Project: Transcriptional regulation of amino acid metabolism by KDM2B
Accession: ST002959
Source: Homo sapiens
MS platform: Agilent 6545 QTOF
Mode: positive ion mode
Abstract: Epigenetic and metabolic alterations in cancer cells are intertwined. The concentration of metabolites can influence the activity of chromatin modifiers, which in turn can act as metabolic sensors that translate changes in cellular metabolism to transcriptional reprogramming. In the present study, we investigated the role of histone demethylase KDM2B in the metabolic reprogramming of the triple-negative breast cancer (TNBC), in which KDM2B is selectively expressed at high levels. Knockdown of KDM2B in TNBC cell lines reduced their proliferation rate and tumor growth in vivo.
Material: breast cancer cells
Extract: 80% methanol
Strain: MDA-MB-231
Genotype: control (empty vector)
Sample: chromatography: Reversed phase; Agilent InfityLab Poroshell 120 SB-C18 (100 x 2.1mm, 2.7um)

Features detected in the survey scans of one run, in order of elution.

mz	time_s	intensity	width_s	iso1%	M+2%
199.169	122	3.0e5	99	-	-
312.068	122	2.1e5	5	-	-
157.122	122	2.1e5	33	-	-
310.086	122	1.8e5	8	-	-
288.987	123	4.2e5	6	-	-
640.118	123	3.4e5	4	44	-
322.106	123	2.8e5	3	-	-
178.086	123	2.1e5	8	-	-
417.090	123	2.0e5	5	-	-
245.076	124	1.3e6	5	11	-
635.140	124	1.1e6	5	24	13
184.073	124	5.4e5	8	-	-
433.053	124	5.0e5	4	13	-
666.067	124	3.7e5	6	-	-
338.101	124	3.6e5	6	-	-
279.966	124	2.7e5	6	-	-
276.016	124	2.2e5	6	-	-
587.035	124	2.0e5	6	69	-
277.139	124	2.0e5	6	-	-
333.044	124	1.9e5	5	-	-
274.022	124	1.9e5	3	-	-
333.538	124	1.7e5	3	-	-
133.079	125	1.0e6	41	-	-
364.116	125	5.6e5	6	17	-
326.056	125	3.8e5	6	23	-
153.040	125	3.2e5	3	-	-
251.123	125	3.0e5	7	-	-
429.117	125	2.5e5	4	41	-
639.615	125	2.4e5	4	65	-
856.141	125	2.2e5	4	-	-
125.096	125	1.8e5	29	-	-
340.080	125	1.7e5	6	-	-
143.106	125	3.0e5	56	-	-
297.108	125	2.1e5	5	-	-
185.153	125	1.9e5	28	-	-
136.021	126	2.7e5	21	-	-
248.148	127	3.1e5	5	-	-
95.086	127	3.0e5	61	-	-
210.043	127	1.1e6	6	-	-
144.065	127	9.8e5	17	-	-
408.197	127	8.3e5	4	17	-
230.185	127	7.4e5	6	12	-
533.122	127	3.3e5	4	18	-
89.079	127	2.2e5	24	-	-
494.578	127	2.1e5	4	-	-
207.133	128	3.8e5	4	-	-
132.102	128	2.5e5	12	-	-
153.127	128	1.9e5	5	-	-
304.065	129	8.4e5	6	-	-
540.203	129	5.4e5	4	22	-
339.103	129	4.8e5	6	-	-
665.128	129	4.7e5	4	25	-
192.086	129	4.4e5	4	-	-
422.001	129	4.3e5	5	17	-
420.993	129	4.0e5	6	-	-
660.173	129	3.8e5	4	26	10
151.075	129	2.8e5	86	-	-
360.032	129	2.7e5	6	-	-
411.972	129	2.5e5	6	-	-
276.071	129	2.2e5	4	-	-
408.021	129	2.0e5	6	-	-
286.055	129	1.7e5	6	17	-
375.995	129	6.5e5	6	11	13
367.134	129	2.5e5	4	20	-
213.123	129	2.5e5	13	-	-
267.144	130	7.7e5	5	12	-
265.139	132	5.3e5	4	8	-
120.981	132	3.8e5	13	-	-
242.063	132	3.7e5	5	7	-
113.964	132	3.2e5	14	-	-
221.149	132	3.1e5	17	-	-
89.071	132	3.0e5	4	-	-
241.154	132	2.9e5	31	-	-
181.987	132	9.0e5	15	-	-
254.113	132	2.9e5	5	-	-
182.985	132	2.6e5	33	-	-
277.084	132	1.8e5	4	-	-
183.112	133	7.4e5	3	-	-
327.079	133	4.9e5	4	9	-
194.117	133	3.8e5	45	-	-
140.940	133	2.6e5	13	-	-
359.016	133	1.7e5	5	-	-
439.046	134	3.8e5	3	-	-
407.110	134	3.0e5	4	-	-
145.097	134	3.0e5	6	-	-
586.153	134	2.2e5	10	29	-
185.164	134	9.1e5	6	14	-
201.065	135	7.3e5	4	15	-
383.112	135	5.1e5	5	13	-
486.172	136	3.9e5	4	27	-
227.138	136	3.0e5	8	-	-
107.049	136	2.4e5	6	-	-
106.086	136	1.9e5	9	-	-
121.065	137	5.8e5	5	-	-
271.976	137	5.1e5	8	12	28
313.024	137	4.9e5	6	17	-
342.072	137	4.3e5	4	-	-
366.132	137	3.4e5	4	-	-
462.070	137	3.4e5	4	-	-
262.037	137	3.3e5	7	-	-
269.160	137	2.4e5	4	-	-
226.045	137	2.1e5	5	-	-
463.080	138	6.7e5	4	24	-
417.073	138	4.9e5	4	27	-
775.211	138	4.4e5	6	38	11
203.222	138	4.2e5	7	-	-
266.033	138	4.2e5	6	16	-
477.146	138	3.5e5	3	16	-
220.036	138	3.4e5	3	-	-
453.050	138	3.3e5	5	25	51
598.147	138	3.2e5	3	-	-
280.010	138	2.3e5	6	-	-
318.054	138	2.2e5	4	-	-
352.117	138	2.1e5	6	-	-
303.987	138	2.0e5	6	-	-
313.138	139	6.1e5	5	14	-
339.105	139	2.9e5	6	-	-
247.128	139	2.7e5	5	-	-
146.165	139	2.5e5	4	-	-
111.080	139	1.7e5	7	-	-
154.047	139	6.0e5	6	-	-
90.055	140	1.4e6	6	-	-
177.123	140	8.7e5	4	-	-
114.055	140	4.8e5	3	-	-
231.990	140	2.2e5	5	-	-
189.123	140	1.9e5	8	-	-
89.071	140	1.8e5	6	-	-
259.092	141	2.2e5	5	-	-
405.143	141	2.0e5	6	-	-
190.999	142	7.7e5	4	-	-
153.091	142	1.8e5	13	-	-
175.985	144	3.5e5	38	-	-
89.079	145	2.2e5	16	-	-
233.113	146	1.8e5	4	-	-
145.049	146	2.7e5	13	-	-
162.076	146	2.4e5	6	-	-
159.969	147	1.2e6	121	-	-
90.948	147	6.8e5	81	-	-
123.055	148	1.2e6	16	-	-
149.961	148	6.9e5	103	-	-
167.971	148	4.3e5	101	-	-
162.968	148	5.9e5	73	-	-
219.133	148	2.6e5	6	-	-
108.044	148	2.5e5	13	-	-
176.037	149	8.3e5	6	-	-
180.102	149	6.3e5	6	-	-
177.042	149	4.2e5	9	-	-
113.964	149	3.4e5	94	-	-
187.964	149	1.9e5	139	-	-
247.128	150	4.8e5	5	11	-
260.160	150	3.5e5	5	-	-
161.969	150	2.5e5	57	-	-
220.081	150	1.4e6	6	-	-
102.970	151	4.1e5	111	-	-
311.123	151	2.9e5	5	-	-
108.958	152	3.2e5	83	-	-
84.960	152	2.1e5	115	-	-
95.086	152	2.7e5	92	-	-
314.091	152	2.3e5	6	-	-
185.153	153	2.1e5	212	-	-
184.073	153	2.1e5	30	-	-
263.045	154	6.5e5	6	-	-
192.086	154	4.5e5	6	-	-
362.112	154	4.1e5	4	-	-
277.023	154	3.9e5	6	-	-
216.054	154	2.3e5	6	-	-
221.997	154	1.7e5	5	-	-
363.121	155	1.2e6	5	13	10
448.210	155	5.2e5	5	30	-
353.092	155	4.9e5	5	-	-
317.115	155	4.4e5	5	11	27
285.178	155	2.3e5	4	-	-
230.031	155	2.2e5	6	-	-
578.296	155	1.9e5	4	-	-
117.959	155	1.7e5	148	-	-
115.075	155	4.8e5	10	-	-
447.201	155	2.2e5	5	-	-
264.053	155	1.9e5	6	-	-
193.987	155	1.8e5	56	-	-
371.604	156	2.9e5	6	35	-
202.070	158	1.8e5	7	-	-
233.149	159	6.3e5	5	-	-
191.154	159	2.3e5	38	-	-
122.974	160	9.3e5	80	-	-
120.981	160	4.0e5	73	-	-
177.956	161	5.5e5	106	-	-
104.071	161	3.3e5	14	-	-
149.096	161	3.1e5	75	-	-
146.937	161	2.4e5	94	-	-
435.208	162	2.2e5	5	-	-
319.113	163	4.0e5	6	15	-
402.093	163	2.3e5	5	-	-
431.447	164	1.0e6	212	-	-
230.031	164	2.3e5	8	-	-
219.174	164	2.0e5	92	-	-
177.159	164	1.8e5	6	-	-
264.052	165	3.4e5	7	-	-
277.023	165	3.3e5	7	-	-
145.990	165	2.5e5	39	-	-
263.045	166	7.1e5	8	-	-
